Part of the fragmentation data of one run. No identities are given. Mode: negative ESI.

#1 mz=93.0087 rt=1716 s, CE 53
63.8879 <18>
64.0067 <35>
65.0146 <71>
65.9988 <26>
66.0546 <18>
93.0102 <100>

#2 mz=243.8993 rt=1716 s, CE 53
61.9884 <100>
89.9268 <4>
145.9373 <3>
180.0388 <2>
243.8991 <3>

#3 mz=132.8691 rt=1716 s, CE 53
68.9959 <100>
71.0143 <21>
91.9915 <14>
112.9875 <18>
115.0055 <26>
132.8693 <63>

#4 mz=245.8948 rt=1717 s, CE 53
61.9883 <100>

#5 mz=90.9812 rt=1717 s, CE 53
60.6483 <100>
69.3620 <99>

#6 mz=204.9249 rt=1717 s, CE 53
61.9884 <100>
63.8918 <4>
100.1067 <5>
107.8607 <5>
141.0099 <5>
147.1408 <5>

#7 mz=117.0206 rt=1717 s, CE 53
59.0140 <19>
73.0299 <100>
90.0109 <17>
99.9268 <92>

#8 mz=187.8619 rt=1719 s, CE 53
61.9883 <100>
141.8694 <64>
159.8800 <41>
187.8620 <7>

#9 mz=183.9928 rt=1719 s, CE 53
68.9958 <100>
69.9992 <48>
91.9921 <7>
112.9873 <8>
113.9902 <20>

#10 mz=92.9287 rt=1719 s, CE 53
57.8987 <24>
65.0149 <100>
72.8854 <32>
92.9292 <67>

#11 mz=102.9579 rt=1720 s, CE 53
50.9615 <29>
52.4353 <35>
53.4526 <28>
59.8192 <32>
61.9884 <100>

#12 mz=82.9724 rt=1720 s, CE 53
62.0659 <96>
68.8069 <100>
75.3142 <80>

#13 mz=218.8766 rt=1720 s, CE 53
61.9883 <100>
68.9959 <18>
91.9913 <21>
154.9490 <34>
178.9109 <8>

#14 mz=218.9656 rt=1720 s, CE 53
61.9883 <100>
63.0357 <7>
68.9959 <24>
91.9917 <13>
154.9489 <26>

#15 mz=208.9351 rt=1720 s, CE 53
55.0218 <56>
91.9912 <100>
110.1162 <62>
136.1621 <66>

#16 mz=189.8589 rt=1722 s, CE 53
61.9883 <100>
143.8665 <57>
161.8771 <39>
189.8593 <6>

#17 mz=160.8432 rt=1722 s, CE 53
117.0555 <2>
135.1145 <2>
150.1803 <2>
160.8435 <100>

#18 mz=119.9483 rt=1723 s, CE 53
61.9883 <100>
91.9909 <2>

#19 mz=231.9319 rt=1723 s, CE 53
59.9003 <3>
61.9883 <100>
62.0382 <3>
63.9477 <2>
69.9999 <3>
91.9914 <3>
99.9267 <15>
146.9683 <4>

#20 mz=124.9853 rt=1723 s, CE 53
61.9883 <100>
91.9915 <8>
96.9612 <12>
107.0680 <6>

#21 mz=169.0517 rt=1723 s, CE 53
61.9884 <71>
66.0449 <28>
83.0143 <41>
104.0726 <33>
122.8957 <100>

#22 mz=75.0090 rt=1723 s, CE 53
54.9357 <13>
75.0091 <100>

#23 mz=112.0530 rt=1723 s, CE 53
91.9927 <43>
94.8706 <29>
112.0530 <100>

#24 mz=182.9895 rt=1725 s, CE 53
68.9958 <100>
112.9871 <30>

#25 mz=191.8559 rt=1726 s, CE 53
50.0667 <4>
61.9884 <100>
67.0443 <5>
91.9882 <5>
91.9930 <8>
92.9994 <5>
145.8635 <42>
163.8742 <30>

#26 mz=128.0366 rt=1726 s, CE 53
53.0945 <15>
62.1864 <18>
82.9195 <20>
114.4561 <20>
128.0373 <100>

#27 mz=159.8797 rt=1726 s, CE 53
61.9883 <77>
141.8693 <100>
159.8797 <54>

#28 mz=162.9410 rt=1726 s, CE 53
51.9077 <2>
58.8989 <3>
61.9883 <100>
91.9896 <3>

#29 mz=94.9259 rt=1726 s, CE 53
50.4134 <42>
55.5327 <53>
75.6756 <47>
81.1275 <54>
81.9486 <47>
87.2073 <51>
91.9903 <82>
94.9263 <100>

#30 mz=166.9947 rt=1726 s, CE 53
64.9459 <17>
68.9959 <100>
71.0108 <16>
91.9922 <20>
148.8272 <18>

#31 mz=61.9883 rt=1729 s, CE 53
61.9883 <100>

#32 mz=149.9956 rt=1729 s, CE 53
81.0146 <27>
91.9889 <33>
91.9937 <37>
106.0059 <74>
149.9957 <100>

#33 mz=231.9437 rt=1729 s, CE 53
50.7742 <2>
50.7769 <2>
61.9884 <100>
62.5632 <2>
72.1956 <2>
99.9267 <13>
115.5911 <2>
146.9676 <3>
173.7305 <2>
201.5077 <3>

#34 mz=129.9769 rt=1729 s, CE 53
51.9524 <3>
61.9883 <100>
85.9273 <3>
91.9895 <6>

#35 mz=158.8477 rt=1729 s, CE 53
68.9961 <56>
78.9502 <36>
91.9911 <71>
107.1165 <41>
158.8484 <100>

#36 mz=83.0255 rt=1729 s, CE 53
52.9903 <11>
68.4004 <10>
73.7062 <11>
77.9522 <13>
79.7184 <11>
83.0256 <100>

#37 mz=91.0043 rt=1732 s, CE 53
60.9592 <84>
66.7040 <100>
70.1776 <84>

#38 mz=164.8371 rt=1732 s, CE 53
61.9884 <14>
64.9001 <8>
95.9377 <9>
164.8374 <100>

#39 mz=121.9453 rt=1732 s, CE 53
57.0034 <2>
61.9883 <100>
91.9887 <3>
94.0305 <3>

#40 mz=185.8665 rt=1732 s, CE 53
56.9977 <7>
61.9883 <100>
79.9925 <7>
139.8741 <48>
142.1600 <8>
157.8852 <31>

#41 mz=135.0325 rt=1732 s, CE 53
55.9602 <11>
65.0146 <57>
66.0100 <20>
73.9686 <13>
91.9898 <20>
92.0262 <100>
135.0329 <75>

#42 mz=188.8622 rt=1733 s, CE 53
61.9883 <100>
91.9888 <18>
91.9937 <16>
142.8696 <17>
160.8805 <15>

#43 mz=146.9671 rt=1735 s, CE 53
61.9884 <100>

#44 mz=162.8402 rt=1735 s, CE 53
61.9883 <59>
91.0232 <2>
96.8812 <2>
162.8407 <100>

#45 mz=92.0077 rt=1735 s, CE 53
55.2160 <81>
55.5865 <100>
57.9676 <85>

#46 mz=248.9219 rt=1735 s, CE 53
61.9884 <31>
71.0677 <12>
99.9269 <100>
115.1156 <14>
115.9221 <14>
173.2183 <15>

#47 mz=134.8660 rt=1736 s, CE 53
65.0148 <32>
70.0644 <7>
84.0539 <8>
92.0263 <67>
92.0312 <9>
108.9778 <10>
134.8668 <100>

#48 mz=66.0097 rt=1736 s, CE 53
51.2702 <2>
53.5450 <1>
56.7475 <1>
66.0098 <100>

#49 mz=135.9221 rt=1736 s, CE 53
61.9883 <100>
88.9768 <9>
91.9920 <26>

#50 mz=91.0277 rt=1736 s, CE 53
53.7056 <73>
65.9951 <80>
86.8605 <100>

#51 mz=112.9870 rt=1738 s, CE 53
68.9958 <100>
112.9872 <4>

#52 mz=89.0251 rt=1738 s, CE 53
56.2654 <6>
56.4306 <6>
59.2791 <6>
70.2377 <5>
73.4120 <6>
76.1160 <6>
76.1558 <6>
89.0251 <100>

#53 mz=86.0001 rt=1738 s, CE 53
50.5801 <4>
60.1682 <5>
62.6806 <6>
68.9093 <4>
76.7195 <5>
86.0002 <100>

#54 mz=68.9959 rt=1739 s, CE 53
55.6337 <90>
59.8819 <100>

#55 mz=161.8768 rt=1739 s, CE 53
90.8638 <30>
143.8665 <100>
161.8771 <50>

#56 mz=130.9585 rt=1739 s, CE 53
57.0344 <68>
61.9884 <64>
91.9892 <100>
91.9942 <85>

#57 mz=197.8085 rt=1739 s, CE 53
54.0643 <10>
61.9882 <100>
68.9959 <19>
71.9556 <10>
91.9902 <27>
160.8436 <14>
162.8407 <29>
163.0303 <11>

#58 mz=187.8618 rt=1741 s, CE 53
61.9883 <100>
141.8694 <64>
159.8801 <44>
187.8622 <6>

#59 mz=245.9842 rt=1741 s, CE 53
61.9884 <100>
68.9959 <2>

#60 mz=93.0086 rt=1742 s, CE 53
64.0067 <25>
65.0146 <73>
65.9986 <32>
93.0104 <100>

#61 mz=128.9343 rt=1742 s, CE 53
62.0138 <10>
72.9933 <10>
84.9435 <100>
91.9910 <26>

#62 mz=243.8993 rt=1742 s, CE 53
61.9884 <100>
78.0739 <3>
89.9266 <7>
91.9905 <6>
129.1263 <3>
243.9008 <4>

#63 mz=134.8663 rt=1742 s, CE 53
65.0145 <21>
66.0099 <8>
91.9897 <14>
92.0262 <48>
134.8668 <100>

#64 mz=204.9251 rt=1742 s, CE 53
61.9884 <100>
91.9925 <10>
107.8799 <5>
141.9498 <5>

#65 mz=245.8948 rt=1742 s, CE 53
61.9883 <100>

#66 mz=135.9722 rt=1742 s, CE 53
61.9883 <100>
65.0145 <8>
81.8824 <8>
91.9916 <11>
135.9723 <16>

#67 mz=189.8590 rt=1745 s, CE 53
61.9883 <100>
143.8665 <56>
161.8770 <41>
189.8593 <7>

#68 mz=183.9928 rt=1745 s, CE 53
68.9959 <100>
69.9993 <53>
91.9923 <5>
112.9872 <11>
113.9906 <18>

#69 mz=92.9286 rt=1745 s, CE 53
56.0409 <16>
64.0067 <32>
65.0146 <100>
65.9984 <32>
78.0701 <20>
86.0581 <20>
92.9287 <71>

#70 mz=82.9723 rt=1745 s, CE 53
53.9867 <65>
56.8304 <75>
70.2338 <75>
78.9065 <100>

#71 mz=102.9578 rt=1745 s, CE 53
59.0142 <40>
61.9884 <100>
67.9704 <38>
67.9742 <32>

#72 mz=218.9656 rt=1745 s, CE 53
61.9033 <7>
61.9884 <100>
68.9959 <38>
99.9927 <8>
112.9874 <16>
154.9487 <21>
164.1373 <10>
193.0242 <10>
215.8201 <9>

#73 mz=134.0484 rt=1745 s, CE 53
91.9921 <62>
92.0263 <46>
107.0380 <42>
134.0487 <100>

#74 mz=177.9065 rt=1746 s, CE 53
53.1344 <11>
57.9559 <10>
61.9883 <100>
67.6365 <12>
88.1992 <12>
91.9918 <20>
96.3714 <13>
139.7795 <15>
158.4514 <15>

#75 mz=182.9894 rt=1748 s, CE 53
68.9959 <100>
112.9871 <28>

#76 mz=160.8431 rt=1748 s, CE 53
50.9573 <2>
104.1927 <2>
111.4761 <2>
155.8707 <3>
160.8434 <100>

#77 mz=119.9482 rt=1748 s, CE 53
61.9883 <100>

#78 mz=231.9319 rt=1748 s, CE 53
51.0766 <2>
61.9883 <100>
99.9269 <13>
162.8351 <3>

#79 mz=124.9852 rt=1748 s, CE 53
56.9346 <4>
61.9883 <100>
96.9610 <18>
107.9668 <5>

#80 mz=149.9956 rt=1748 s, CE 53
51.1902 <67>
52.7962 <74>
60.1035 <85>
75.2111 <87>
87.7838 <83>
110.0646 <82>
143.7149 <100>

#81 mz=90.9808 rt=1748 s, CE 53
59.1081 <94>
73.2589 <87>
84.0053 <100>

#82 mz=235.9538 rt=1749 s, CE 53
61.9884 <100>
81.0895 <8>
150.8136 <8>
203.0869 <8>

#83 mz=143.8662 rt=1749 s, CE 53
50.0084 <86>
53.0047 <77>
76.0060 <75>
91.9932 <100>
138.8461 <82>

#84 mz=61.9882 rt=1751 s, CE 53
61.9883 <100>

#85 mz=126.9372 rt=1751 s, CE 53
62.0059 <8>
82.9466 <100>
91.9906 <8>

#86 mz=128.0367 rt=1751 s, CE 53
77.5944 <21>
91.9911 <35>
99.5571 <21>
128.0370 <100>

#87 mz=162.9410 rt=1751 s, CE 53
56.0600 <2>
61.9883 <100>
83.0768 <3>
91.9893 <4>
102.0501 <3>
118.9941 <3>

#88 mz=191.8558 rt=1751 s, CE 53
61.9883 <100>
66.0099 <6>
72.9908 <6>
91.9913 <12>
92.9988 <8>
145.8636 <43>
163.8742 <30>

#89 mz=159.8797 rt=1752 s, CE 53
61.9884 <100>
63.0719 <22>
64.9194 <22>
90.0954 <25>
99.0518 <29>
141.8693 <89>
159.8804 <72>

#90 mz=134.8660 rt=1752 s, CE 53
60.0704 <10>
65.0148 <21>
92.0261 <52>
92.0490 <10>
100.9893 <10>
134.8667 <100>

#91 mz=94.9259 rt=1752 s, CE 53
53.4802 <31>
53.9245 <31>
57.2211 <31>
63.3760 <32>
65.1794 <40>
89.3625 <29>
89.3682 <34>
91.9931 <37>
94.9257 <100>

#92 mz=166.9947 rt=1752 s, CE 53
68.9958 <100>
89.0164 <17>
91.9919 <19>
99.0205 <13>
126.8436 <14>

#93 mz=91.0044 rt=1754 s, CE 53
51.8427 <86>
54.4806 <98>
62.0209 <94>
62.0240 <95>
69.6615 <100>
88.0225 <98>

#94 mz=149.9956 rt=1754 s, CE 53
91.9917 <33>
92.0450 <16>
106.0059 <40>
129.9492 <16>
149.9957 <100>

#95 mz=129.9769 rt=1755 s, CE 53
61.9883 <100>
72.0383 <4>
77.8872 <3>
91.9926 <5>
117.0472 <4>

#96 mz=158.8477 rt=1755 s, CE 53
57.4692 <43>
62.1015 <54>
62.8575 <61>
77.1863 <46>
85.8710 <56>
158.8480 <100>

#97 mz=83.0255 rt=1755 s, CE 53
50.7295 <10>
83.0256 <100>

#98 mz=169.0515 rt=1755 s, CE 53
55.1770 <84>
100.7486 <89>
122.8135 <87>
122.8951 <100>

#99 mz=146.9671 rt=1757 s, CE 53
61.9883 <100>

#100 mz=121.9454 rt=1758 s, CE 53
60.0021 <2>
61.9883 <100>
66.0937 <3>
91.9901 <5>
94.1030 <2>
116.0848 <2>
117.0086 <2>

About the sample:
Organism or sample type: Mus musculus
MS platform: Thermo Q Exactive Orbitrap
Sample: material: duodenum intestinal content; treatment: intracerebroventricular leptin; dose: 3 µg per mouse; time: 4 h after injection; treatment group: Leptin; sample source: Intestinal content
Title: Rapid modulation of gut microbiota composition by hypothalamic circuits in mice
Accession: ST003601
